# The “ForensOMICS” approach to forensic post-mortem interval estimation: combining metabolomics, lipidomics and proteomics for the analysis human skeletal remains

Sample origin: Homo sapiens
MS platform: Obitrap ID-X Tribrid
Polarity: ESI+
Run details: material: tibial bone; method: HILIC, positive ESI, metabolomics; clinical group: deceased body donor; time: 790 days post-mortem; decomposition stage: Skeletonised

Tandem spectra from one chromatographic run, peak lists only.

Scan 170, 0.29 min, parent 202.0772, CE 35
56.9752 0.03 | 161.1447 0.03 | 197.0980 0.03 | 202.0770 1.00

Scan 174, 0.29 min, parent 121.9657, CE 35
52.7756 0.83 | 54.4510 0.99 | 55.5752 0.88 | 57.5090 1.00 | 63.3488 0.93 | 80.0492 0.92 | 87.5433 0.89 | 97.7449 0.84

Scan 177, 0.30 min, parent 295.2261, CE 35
61.8871 1.00 | 63.0334 0.98 | 74.8909 0.81 | 81.9305 0.88 | 87.0646 0.72 | 103.9466 0.98 | 135.8644 0.78 | 164.8355 0.89 | 242.1814 0.83

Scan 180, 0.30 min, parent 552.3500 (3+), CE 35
139.9914 0.09 | 142.7179 0.08 | 146.1844 0.08 | 156.4315 0.08 | 173.4618 1.00 | 177.1116 0.24 | 185.0910 0.10 | 188.1809 0.09 | 199.1249 0.10 | 276.0065 0.09 | 283.1744 0.16 | 291.0123 0.11 | 401.9130 0.11 | 457.4838 0.10 | 476.5723 0.11 | 504.2817 0.10 | 519.8802 0.12 | 528.5151 0.12 | 535.4561 0.53 | 953.5494 0.11 | 1400.6600 0.11 | 1575.8959 0.12

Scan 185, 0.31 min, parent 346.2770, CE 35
63.0636 0.18 | 75.0256 0.48 | 93.0362 0.97 | 116.0521 0.23 | 117.0723 0.37 | 119.8587 0.20 | 135.1666 0.22 | 186.2003 0.17 | 216.7878 0.17 | 280.7007 0.17 | 304.2293 1.00

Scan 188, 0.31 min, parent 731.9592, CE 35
87.0441 0.43 | 89.0598 1.00 | 90.9342 0.19 | 133.0862 0.68 | 257.7614 0.18 | 326.7206 0.18

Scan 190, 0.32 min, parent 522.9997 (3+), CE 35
133.0853 0.40 | 135.0436 0.11 | 136.3811 0.09 | 142.0369 0.12 | 143.1153 0.11 | 143.1573 0.10 | 172.3837 0.11 | 173.4570 1.00 | 173.4663 0.39 | 177.1114 0.41 | 196.8134 0.13 | 199.1246 0.27 | 221.1375 0.30 | 251.2287 0.14 | 253.6889 0.12 | 269.5714 0.13 | 294.2022 0.13 | 324.2369 0.11 | 337.7092 0.16 | 346.8846 0.13 | 1062.7590 0.16 | 1102.0039 0.18

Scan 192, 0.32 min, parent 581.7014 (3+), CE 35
166.5680 0.06 | 173.4603 1.00 | 174.1020 0.06 | 177.1112 0.18 | 189.8197 0.07 | 193.6272 0.07 | 199.1245 0.07 | 221.1375 0.08 | 288.2525 0.07 | 329.4717 0.07 | 576.3577 0.08 | 632.2573 0.07 | 1350.2793 0.08 | 1474.8171 0.08 | 1636.1542 0.08 | 1736.4467 0.08

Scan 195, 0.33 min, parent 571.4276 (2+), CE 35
108.3454 0.12 | 119.6030 0.12 | 125.3350 0.11 | 133.0852 1.00 | 149.1019 0.12 | 155.4948 0.13 | 173.4601 0.54 | 177.1111 0.59 | 178.1150 0.16 | 199.1245 0.15 | 212.2160 0.13 | 221.1367 0.24 | 238.0003 0.18 | 309.3872 0.15 | 353.2162 0.19 | 355.6988 0.16 | 362.7639 0.16 | 428.7606 0.20 | 563.4146 0.29 | 594.3632 0.17 | 653.2680 0.18 | 697.4336 0.17

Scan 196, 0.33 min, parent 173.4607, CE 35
59.6820 0.44 | 63.3097 0.50 | 65.7384 0.46 | 73.4597 0.49 | 89.4641 0.50 | 99.1450 0.45 | 106.2188 0.54 | 106.2566 0.46 | 108.7218 0.46 | 110.4970 0.46 | 116.6798 0.45 | 119.8295 0.43 | 167.4001 0.44 | 173.4570 1.00 | 173.4642 0.53

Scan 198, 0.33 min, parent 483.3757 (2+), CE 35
97.3679 0.04 | 103.2188 0.05 | 106.1021 0.07 | 109.6416 0.05 | 112.5049 0.05 | 118.8044 0.06 | 119.7542 0.07 | 133.0852 0.28 | 137.4390 0.07 | 150.5312 0.08 | 167.1191 0.08 | 173.4614 1.00 | 177.1114 0.08 | 193.1803 0.08 | 227.3153 0.08 | 268.4843 0.08 | 283.1754 0.09 | 290.0782 0.08 | 362.3000 0.08 | 422.4989 0.09 | 529.2437 0.09 | 857.8281 0.10

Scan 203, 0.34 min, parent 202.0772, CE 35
75.9390 0.04 | 80.9774 0.03 | 154.8141 0.03 | 158.9887 0.03 | 191.9460 0.03 | 202.0770 1.00

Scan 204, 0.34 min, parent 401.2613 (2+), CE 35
89.0592 0.18 | 96.4458 0.07 | 102.5185 0.06 | 103.7212 0.06 | 109.0083 0.07 | 113.9155 0.07 | 118.0731 0.08 | 122.9730 0.07 | 133.0850 0.15 | 170.5027 0.10 | 173.4589 1.00 | 230.8710 0.10 | 462.2312 0.14

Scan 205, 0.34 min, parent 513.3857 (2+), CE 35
117.0906 0.41 | 133.0852 0.89 | 143.3543 0.34 | 147.3418 0.49 | 147.3513 0.58 | 147.3598 0.64 | 147.3701 0.60 | 158.7389 0.38 | 173.4615 1.00 | 175.4135 0.35 | 177.1120 0.48 | 177.6740 0.42 | 181.2674 0.38 | 199.1249 0.35 | 200.1962 0.38 | 210.4531 0.36 | 260.6219 0.40 | 339.1804 0.38 | 393.0777 0.42 | 656.2324 0.46 | 789.6211 0.53 | 953.2731 0.48

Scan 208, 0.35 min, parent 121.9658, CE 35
80.0489 0.78 | 93.0569 0.81 | 94.0645 1.00

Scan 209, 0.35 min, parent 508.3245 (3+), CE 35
133.0852 0.76 | 141.5091 0.14 | 162.8925 0.16 | 163.4759 0.18 | 170.5979 0.19 | 173.4578 0.53 | 173.4653 0.15 | 177.1114 0.56 | 178.3211 0.14 | 180.1604 0.16 | 186.2050 0.16 | 192.0054 0.17 | 217.5919 0.14 | 218.5141 0.18 | 221.1380 0.26 | 309.8563 0.19 | 491.4301 1.00 | 555.7929 0.20 | 644.2190 0.19 | 873.7617 0.23 | 1327.1672 0.20 | 1474.7844 0.20

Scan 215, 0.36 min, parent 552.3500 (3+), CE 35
166.7180 0.15 | 173.4572 1.00 | 173.4664 0.29 | 177.1114 0.31 | 204.2053 0.14 | 212.2815 0.16 | 219.3945 0.15 | 221.1373 0.30 | 227.3259 0.17 | 238.7758 0.14 | 250.9189 0.15 | 268.4112 0.16 | 283.1742 0.16 | 326.6697 0.16 | 364.3444 0.15 | 371.8204 0.15 | 384.2645 0.16 | 458.3521 0.17 | 499.9080 0.16 | 535.4553 0.68 | 749.2752 0.19 | 923.9559 0.18

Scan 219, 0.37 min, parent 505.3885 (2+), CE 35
102.0669 0.04 | 108.3897 0.06 | 128.9644 0.04 | 130.8411 0.05 | 133.0852 0.39 | 152.3057 0.06 | 158.8253 0.05 | 173.4604 1.00 | 177.1113 0.20 | 183.6120 0.05 | 187.3326 0.06 | 203.1695 0.05 | 221.1373 0.13 | 243.1508 0.06 | 254.5499 0.06 | 289.3478 0.06 | 339.7386 0.06 | 351.2955 0.06 | 362.2221 0.20 | 591.3533 0.08 | 635.3839 0.10 | 658.7166 0.07

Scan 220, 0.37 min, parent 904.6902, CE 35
97.0280 0.58 | 105.9625 0.66 | 133.0848 0.97 | 161.9313 0.71 | 163.9480 0.85 | 168.8737 0.78 | 179.0449 0.88 | 183.0208 0.82 | 186.9267 0.82 | 190.8115 0.98 | 192.0207 0.98 | 196.2203 0.89 | 206.1507 0.88 | 208.2124 0.95 | 237.8024 0.84 | 239.8057 0.91 | 364.7904 0.90 | 405.2161 0.99 | 412.0403 0.97 | 560.2136 1.00

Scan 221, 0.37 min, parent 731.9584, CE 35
83.9075 0.13 | 87.0441 0.24 | 89.0598 1.00 | 133.0862 0.54 | 177.1118 0.17 | 183.9139 0.14 | 361.0821 0.14 | 449.9893 0.16

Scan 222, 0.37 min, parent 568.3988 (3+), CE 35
156.1430 0.10 | 173.4629 1.00 | 177.1113 0.21 | 181.6180 0.09 | 185.4417 0.09 | 202.0065 0.11 | 231.4553 0.11 | 280.5597 0.10 | 294.0846 0.12 | 295.5059 0.10 | 353.0905 0.11 | 444.6936 0.11 | 551.4503 0.21 | 917.7850 0.12 | 1040.7155 0.12

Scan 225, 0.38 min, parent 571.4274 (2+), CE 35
117.0905 0.10 | 124.0801 0.14 | 133.0852 0.87 | 135.7922 0.08 | 136.4369 0.08 | 165.8768 0.10 | 173.4593 1.00 | 177.1114 0.28 | 178.7811 0.10 | 221.6388 0.12 | 228.7147 0.10 | 228.8540 0.10 | 298.6802 0.11 | 304.8185 0.11 | 309.2737 0.10 | 372.2209 0.10 | 414.6611 0.11 | 417.9498 0.10 | 428.7605 0.11 | 562.8580 0.12 | 1035.4561 0.12

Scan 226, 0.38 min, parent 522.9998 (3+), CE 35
133.0852 0.38 | 155.7231 0.08 | 173.4592 1.00 | 177.1112 0.25 | 189.9807 0.10 | 221.1371 0.12 | 234.3208 0.11 | 243.1500 0.18 | 260.5112 0.09 | 265.6227 0.11 | 282.7299 0.10 | 296.3909 0.10 | 361.3152 0.11 | 370.6540 0.10 | 401.8869 0.11 | 560.0724 0.11 | 865.0103 0.11 | 897.2429 0.12 | 950.3184 0.12 | 1047.7990 0.12 | 1239.5703 0.12

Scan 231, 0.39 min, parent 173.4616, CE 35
50.6289 0.07 | 50.6508 0.07 | 56.6708 0.07 | 62.7485 0.08 | 76.9635 0.08 | 91.5354 0.09 | 102.3760 0.07 | 149.2720 0.07 | 162.3052 0.08 | 173.4612 1.00

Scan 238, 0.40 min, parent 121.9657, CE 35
60.9075 0.68 | 94.0647 1.00 | 94.9654 0.59

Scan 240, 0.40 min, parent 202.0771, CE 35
65.5547 0.03 | 70.1998 0.03 | 173.4602 0.23 | 180.2164 0.03 | 202.0768 1.00

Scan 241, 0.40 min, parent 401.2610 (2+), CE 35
89.0592 0.56 | 99.5568 0.21 | 102.8554 0.28 | 103.8914 0.21 | 105.4097 0.24 | 111.9347 0.31 | 119.2547 0.27 | 133.0853 0.33 | 147.3178 0.37 | 147.3469 0.32 | 147.3556 0.71 | 147.3650 0.48 | 147.3758 0.50 | 147.3844 0.36 | 172.0208 0.31 | 173.4607 1.00 | 174.2963 0.38 | 180.5392 0.41 | 373.8409 0.41 | 482.6541 0.48 | 621.6030 0.47 | 789.1154 0.40

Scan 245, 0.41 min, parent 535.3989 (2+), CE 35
125.1479 0.09 | 133.0851 0.37 | 137.0061 0.10 | 156.3362 0.09 | 165.9111 0.09 | 165.9236 0.10 | 173.4565 1.00 | 173.4661 0.51 | 177.1117 0.14 | 177.6138 0.11 | 291.2337 0.13 | 294.5246 0.12 | 317.8977 0.13 | 391.4604 0.12 | 471.7961 0.18 | 532.5634 0.14 | 629.9842 0.13 | 815.5695 0.13 | 842.0990 0.13 | 922.6115 0.13 | 1040.7623 0.13 | 1056.7545 0.15

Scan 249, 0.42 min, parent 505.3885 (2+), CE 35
109.0047 0.06 | 133.0800 0.09 | 133.0853 0.66 | 142.3530 0.08 | 156.0062 0.07 | 163.3081 0.07 | 164.5898 0.07 | 173.4579 1.00 | 173.4673 0.18 | 177.1115 0.22 | 199.1245 0.15 | 221.1370 0.16 | 263.0719 0.09 | 283.1709 0.10 | 362.2218 0.31 | 362.7234 0.18 | 503.3029 0.10 | 547.3301 0.14 | 556.8137 0.10 | 590.5569 0.10 | 629.2648 0.09 | 761.8944 0.10

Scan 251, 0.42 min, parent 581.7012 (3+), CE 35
163.8588 0.14 | 173.4554 0.86 | 173.4649 1.00 | 177.1115 0.21 | 183.0933 0.14 | 221.1372 0.28 | 318.0955 0.17 | 343.8709 0.18 | 401.8858 0.16 | 516.2191 0.18 | 729.6307 0.17 | 810.5689 0.17 | 834.4571 0.19 | 861.9581 0.18

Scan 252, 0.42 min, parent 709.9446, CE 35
87.0440 0.30 | 89.0598 1.00 | 114.0326 0.17 | 133.0860 0.40 | 147.8370 0.16 | 155.0223 0.15 | 177.1121 0.36 | 243.8317 0.17 | 331.1145 0.16 | 348.7057 0.16 | 440.2069 0.19 | 454.1771 0.15 | 627.5372 0.16 | 638.2560 0.17

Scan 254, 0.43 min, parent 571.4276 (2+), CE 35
109.6996 0.06 | 130.6004 0.08 | 133.0851 0.48 | 163.2737 0.08 | 164.6770 0.09 | 173.4615 1.00 | 177.1114 0.30 | 190.4921 0.09 | 195.9515 0.09 | 221.1382 0.11 | 226.9531 0.10 | 299.8625 0.10 | 324.6849 0.11 | 356.0193 0.11 | 359.8366 0.10 | 365.1674 0.10 | 448.8293 0.12 | 787.3059 0.12 | 1034.5436 0.11

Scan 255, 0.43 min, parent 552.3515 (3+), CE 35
147.4126 0.11 | 155.0988 0.12 | 163.0261 0.15 | 173.4546 0.47 | 173.4642 1.00 | 177.1114 0.43 | 199.1241 0.30 | 202.2694 0.16 | 204.7214 0.14 | 214.1993 0.14 | 214.5301 0.14 | 239.2503 0.14 | 360.7650 0.15 | 475.6055 0.16 | 535.4549 0.66 | 621.6473 0.17 | 1056.7545 0.17 | 1137.7131 0.20

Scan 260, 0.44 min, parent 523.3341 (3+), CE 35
133.0853 1.00 | 143.3591 0.15 | 148.2963 0.16 | 163.5337 0.14 | 173.4554 0.30 | 173.4641 0.38 | 177.1117 0.28 | 199.1242 0.34 | 221.1371 0.33 | 301.4737 0.19 | 305.6395 0.18 | 327.8912 0.17 | 607.4203 0.21 | 1163.3082 0.22 | 1248.8275 0.22 | 1494.7881 0.26

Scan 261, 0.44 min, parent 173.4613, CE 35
52.3214 0.24 | 53.8030 0.27 | 57.7997 0.23 | 59.6437 0.22 | 70.4046 0.26 | 87.1261 0.23 | 123.0512 0.24 | 158.4185 0.25 | 173.4594 1.00

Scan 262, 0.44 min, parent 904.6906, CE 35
95.7543 0.08 | 108.2441 0.10 | 111.5603 0.11 | 112.8478 0.09 | 115.6828 0.10 | 116.4948 0.09 | 120.5723 0.10 | 122.7877 0.11 | 128.2211 0.11 | 133.0854 0.27 | 137.4873 0.14 | 162.4275 0.14 | 172.4032 0.13 | 173.4546 0.46 | 173.4641 1.00 | 183.5153 0.16 | 183.6659 0.16 | 229.9542 0.14 | 268.5015 0.17

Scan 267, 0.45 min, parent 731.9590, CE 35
87.0441 0.19 | 89.0598 1.00 | 133.0863 0.60 | 163.9134 0.18 | 177.1125 0.26 | 184.9794 0.17 | 488.5686 0.21 | 539.6833 0.17 | 544.6689 0.20

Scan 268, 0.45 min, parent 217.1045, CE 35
71.9265 0.16 | 94.9549 0.16 | 106.1235 0.20 | 135.8615 0.20 | 138.8422 0.17 | 147.0829 0.18 | 217.1038 1.00

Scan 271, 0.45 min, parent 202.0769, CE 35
62.9474 0.03 | 82.1080 0.03 | 176.1772 0.03 | 202.0768 1.00

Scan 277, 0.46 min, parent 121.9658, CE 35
56.3860 0.70 | 75.6009 0.60 | 93.0567 1.00

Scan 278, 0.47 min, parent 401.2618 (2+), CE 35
89.0593 0.30 | 115.5190 0.14 | 133.0848 0.23 | 144.3584 0.11 | 150.1490 0.12 | 162.4121 0.15 | 164.1032 0.15 | 170.7033 0.14 | 173.4545 0.33 | 173.4636 1.00 | 178.5383 0.14 | 196.9126 0.15 | 203.4503 0.16 | 203.6501 0.13 | 235.4945 0.14 | 239.5287 0.14 | 255.9996 0.15 | 304.4919 0.15 | 504.6346 0.15 | 550.1592 0.17 | 568.8081 0.18 | 707.5338 0.18

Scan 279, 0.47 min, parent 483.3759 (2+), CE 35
101.8586 0.15 | 102.0669 0.17 | 113.6085 0.15 | 133.0854 0.56 | 133.5673 0.19 | 145.1408 0.17 | 150.4120 0.18 | 173.4566 1.00 | 173.4662 0.50 | 177.1113 0.27 | 193.4019 0.19 | 207.2929 0.20 | 217.7113 0.25 | 284.1778 0.31 | 325.5834 0.26 | 329.9174 0.23 | 340.2078 0.65 | 379.6451 0.24 | 388.6777 0.25 | 436.1343 0.24 | 439.8456 0.23 | 638.9932 0.24

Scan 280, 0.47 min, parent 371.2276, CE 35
89.0593 1.00 | 121.8913 0.79 | 133.0856 0.99 | 161.1004 0.90 | 261.1826 0.81 | 268.2621 0.91

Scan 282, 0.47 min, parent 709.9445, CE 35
87.0441 0.47 | 89.0599 1.00 | 99.9770 0.18 | 133.0863 0.77 | 177.1127 0.61 | 221.1397 0.21 | 314.0255 0.18 | 442.4685 0.21 | 496.2702 0.22 | 528.6968 0.18 | 664.4603 0.22

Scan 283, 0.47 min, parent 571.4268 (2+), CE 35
107.1595 0.06 | 117.0906 0.09 | 132.8588 0.07 | 133.0852 0.54 | 139.0093 0.08 | 143.7450 0.07 | 153.2948 0.09 | 154.1020 0.08 | 173.4530 0.18 | 173.4618 1.00 | 177.1112 0.24 | 180.1022 0.09 | 192.1847 0.08 | 195.0215 0.08 | 199.1243 0.14 | 221.1382 0.16 | 308.0175 0.11 | 327.2014 0.12 | 428.1871 0.11 | 428.7616 0.17 | 699.7623 0.11 | 1115.9050 0.12

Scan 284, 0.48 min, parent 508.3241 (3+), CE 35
133.0852 0.77 | 168.9093 0.17 | 169.9688 0.14 | 173.4601 1.00 | 177.1113 0.38 | 178.0874 0.17 | 191.5353 0.14 | 204.2199 0.14 | 207.6820 0.17 | 217.3081 0.14 | 221.1380 0.25 | 221.6392 0.17 | 227.3250 0.15 | 227.6305 0.16 | 254.8281 0.17 | 267.3417 0.16 | 400.1076 0.15 | 442.0916 0.16 | 448.6218 0.15 | 491.4288 0.67 | 524.1520 0.16 | 1263.5508 0.16

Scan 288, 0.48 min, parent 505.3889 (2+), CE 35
133.0852 1.00 | 138.5095 0.13 | 139.0213 0.13 | 140.6261 0.13 | 140.9572 0.13 | 160.2759 0.13 | 173.4565 0.96 | 173.4660 0.55 | 177.1117 0.35 | 199.1244 0.40 | 199.7861 0.14 | 215.9421 0.14 | 216.1289 0.15 | 221.1373 0.43 | 231.0233 0.15 | 288.4550 0.16 | 362.2213 0.27 | 427.0628 0.17 | 520.3316 0.15 | 547.3340 0.18 | 608.3820 0.24 | 894.6197 0.18

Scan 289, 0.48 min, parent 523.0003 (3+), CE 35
133.0851 0.44 | 170.4417 0.13 | 173.4548 0.52 | 173.4642 1.00 | 177.1112 0.30 | 180.3083 0.16 | 393.5335 0.18 | 930.5853 0.21

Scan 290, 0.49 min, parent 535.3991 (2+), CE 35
105.4044 0.08 | 112.5968 0.09 | 113.8154 0.09 | 133.0851 0.37 | 133.9943 0.11 | 139.7545 0.09 | 150.3468 0.10 | 157.6690 0.11 | 170.9064 0.13 | 173.4565 1.00 | 173.4660 0.54 | 208.1356 0.14 | 221.1377 0.12 | 406.7487 0.16 | 509.1616 0.14 | 619.7469 0.14 | 696.6335 0.16 | 1013.1262 0.16

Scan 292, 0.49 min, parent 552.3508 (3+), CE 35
147.3360 0.41 | 147.3447 0.56 | 147.3531 0.56 | 147.3619 0.81 | 147.3710 0.64 | 147.3882 0.38 | 173.4584 0.83 | 177.1113 0.80 | 221.1370 1.00 | 400.5877 0.45 | 437.2872 0.39 | 456.7285 0.40 | 462.1516 0.48 | 535.4583 0.64 | 557.3349 0.42 | 607.2657 0.47 | 673.6620 0.46 | 862.9150 0.43 | 1075.4248 0.50 | 1151.4702 0.57 | 1586.4333 0.43 | 1618.2467 0.44

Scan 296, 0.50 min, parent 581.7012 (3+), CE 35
159.7113 0.09 | 165.2583 0.09 | 165.6836 0.09 | 171.0283 0.08 | 173.4604 1.00 | 221.1377 0.17 | 251.2884 0.10 | 261.0840 0.11 | 263.4423 0.11 | 318.4217 0.10 | 395.6485 0.12 | 446.4288 0.12 | 477.4658 0.11 | 1555.1929 0.14

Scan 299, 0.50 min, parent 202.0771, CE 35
52.5386 0.03 | 54.8347 0.03 | 56.6633 0.03 | 58.0836 0.03 | 58.2483 0.03 | 77.2342 0.04 | 84.0109 0.03 | 96.4327 0.03 | 100.7340 0.03 | 107.1897 0.03 | 124.4734 0.03 | 173.3906 0.03 | 173.4569 0.22 | 173.4662 0.09 | 192.7549 0.04 | 202.0769 1.00

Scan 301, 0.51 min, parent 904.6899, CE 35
107.1134 0.53 | 132.0373 0.57 | 134.8506 0.50 | 160.8121 0.60 | 207.7762 0.67 | 225.8068 0.73 | 313.2329 0.76 | 339.2565 0.84 | 397.3555 0.79 | 643.4223 0.79 | 731.8230 1.00

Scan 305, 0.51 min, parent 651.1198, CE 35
89.0592 1.00 | 133.0854 0.57 | 177.1115 0.29 | 261.8728 0.28 | 416.8784 0.30 | 453.9421 0.30

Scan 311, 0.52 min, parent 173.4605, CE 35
77.9250 0.88 | 85.1006 0.84 | 120.0153 1.00 | 125.9498 0.80

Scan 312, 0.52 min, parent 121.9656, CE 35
55.9498 0.77 | 58.0671 0.76 | 93.0568 1.00

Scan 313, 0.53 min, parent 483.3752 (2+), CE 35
126.6546 0.21 | 133.0854 1.00 | 144.9673 0.19 | 173.4545 0.39 | 173.4637 0.87 | 177.1115 0.41 | 194.5701 0.25 | 216.3660 0.25 | 264.8154 0.32 | 267.6867 0.27 | 288.5814 0.25 | 305.6912 0.28 | 341.3390 0.26

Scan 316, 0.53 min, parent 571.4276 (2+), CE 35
110.3309 0.11 | 112.3692 0.11 | 133.0852 1.00 | 133.3676 0.11 | 144.9480 0.14 | 173.4589 1.00 | 174.9189 0.16 | 177.1114 0.48 | 221.1375 0.26 | 278.8854 0.18 | 286.7716 0.17 | 307.9877 0.18 | 339.4382 0.19 | 344.2988 0.16 | 407.8074 0.17 | 422.2402 0.19 | 428.7635 0.24 | 483.4354 0.17 | 489.1328 0.18 | 563.4188 0.23 | 773.8929 0.21 | 1084.4553 0.20

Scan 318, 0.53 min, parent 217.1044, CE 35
56.9039 0.27 | 153.1721 0.31 | 176.7905 0.30 | 210.0524 0.31 | 217.1039 1.00

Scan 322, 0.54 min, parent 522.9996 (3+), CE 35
133.0852 0.67 | 135.1303 0.11 | 147.4377 0.11 | 159.8526 0.12 | 171.7914 0.12 | 173.4541 0.17 | 173.4631 1.00 | 177.1112 0.19 | 182.3591 0.12 | 221.1373 0.35 | 303.4923 0.17 | 338.2429 0.15 | 355.6466 0.17 | 374.6071 0.15 | 388.8495 0.13 | 425.9445 0.14 | 431.7843 0.16 | 438.3795 0.14 | 457.5208 0.14 | 555.5593 0.18 | 628.6910 0.17 | 950.4950 0.17

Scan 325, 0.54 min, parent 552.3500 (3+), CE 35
138.1437 0.15 | 150.7842 0.13 | 153.6492 0.15 | 170.8230 0.15 | 173.4545 0.41 | 173.4637 1.00 | 177.1113 0.64 | 192.0411 0.17 | 200.5125 0.15 | 221.1376 0.29 | 305.2690 0.19 | 386.3090 0.18 | 425.9742 0.23 | 535.4545 0.81 | 567.3477 0.21 | 1163.2708 0.21

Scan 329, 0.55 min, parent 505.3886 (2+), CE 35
116.0765 0.10 | 133.0852 1.00 | 135.3894 0.10 | 164.8131 0.10 | 173.4572 0.78 | 173.4675 0.24 | 177.1113 0.21 | 181.8509 0.10 | 199.1243 0.20 | 221.1372 0.27 | 239.5623 0.12 | 243.1506 0.16 | 283.1733 0.13 | 320.9772 0.13 | 343.8731 0.12 | 362.2219 0.49 | 462.6608 0.14 | 503.3019 0.19 | 620.1535 0.14 | 645.0393 0.16 | 657.5056 0.14 | 874.9963 0.13

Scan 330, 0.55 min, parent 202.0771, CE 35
53.1122 0.03 | 61.1915 0.03 | 93.3900 0.03 | 113.5682 0.03 | 166.7334 0.03 | 169.8647 0.03 | 173.4602 0.46 | 202.0768 1.00
